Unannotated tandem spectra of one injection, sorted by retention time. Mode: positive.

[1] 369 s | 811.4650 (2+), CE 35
666.223/13%
679.862/11%
680.491/50%
722.908/14%
728.111/6%
736.733/100%
737.458/29%
788.287/20%
793.886/7%
1066.553/6%
1164.485/8%
1165.628/13%
1166.578/6%
1222.594/7%

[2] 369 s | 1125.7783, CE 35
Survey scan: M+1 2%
995.937/4%
996.718/7%
1066.719/9%
1067.628/100%
1068.512/6%
1107.726/29%

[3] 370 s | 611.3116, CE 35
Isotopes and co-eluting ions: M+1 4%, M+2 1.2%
195.124/15%
196.133/7%
366.194/13%
367.275/8%
369.223/11%
397.246/42%
398.280/95%
399.184/44%
437.226/13%
448.240/42%
449.211/100%
450.279/71%
578.266/28%
579.383/21%

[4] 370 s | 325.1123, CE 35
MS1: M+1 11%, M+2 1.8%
127.127/8%
144.983/10%
162.946/16%
216.996/3%
223.001/4%
247.066/4%
253.076/13%
259.121/10%
270.966/34%
288.224/21%
289.023/100%
307.072/8%

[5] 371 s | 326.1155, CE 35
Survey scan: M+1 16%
127.159/4%
145.123/6%
146.084/7%
163.104/8%
164.099/7%
253.993/12%
259.832/13%
268.232/5%
269.240/19%
271.995/33%
282.099/23%
289.280/15%
289.977/100%
308.033/7%

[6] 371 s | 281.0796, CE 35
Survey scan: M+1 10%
152.160/6%
217.093/100%

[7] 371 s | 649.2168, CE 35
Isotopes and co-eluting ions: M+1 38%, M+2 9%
271.153/95%
324.787/75%
405.461/100%
423.060/15%
487.023/48%

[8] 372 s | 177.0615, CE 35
61.080/26%
134.037/100%

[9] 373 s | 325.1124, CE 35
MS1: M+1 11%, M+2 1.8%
127.079/6%
145.155/8%
162.964/13%
223.102/3%
247.136/3%
253.110/9%
259.114/9%
271.008/28%
288.816/100%
307.148/7%

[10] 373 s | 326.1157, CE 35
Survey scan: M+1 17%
145.053/4%
163.153/6%
164.056/5%
253.976/8%
268.178/17%
269.257/76%
270.288/9%
272.149/20%
282.127/44%
289.899/100%
308.245/6%

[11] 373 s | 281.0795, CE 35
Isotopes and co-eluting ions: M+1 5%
152.117/5%
217.087/100%

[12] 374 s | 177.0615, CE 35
61.078/26%
134.045/100%

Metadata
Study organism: Brassica oleracea var. capitata
MS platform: LTQ-FT (Thermo Fisher Scientific)
Sample: organism: Brassica oleracea var. capitata; cultivar: T-767; tissue: leaf
Dataset: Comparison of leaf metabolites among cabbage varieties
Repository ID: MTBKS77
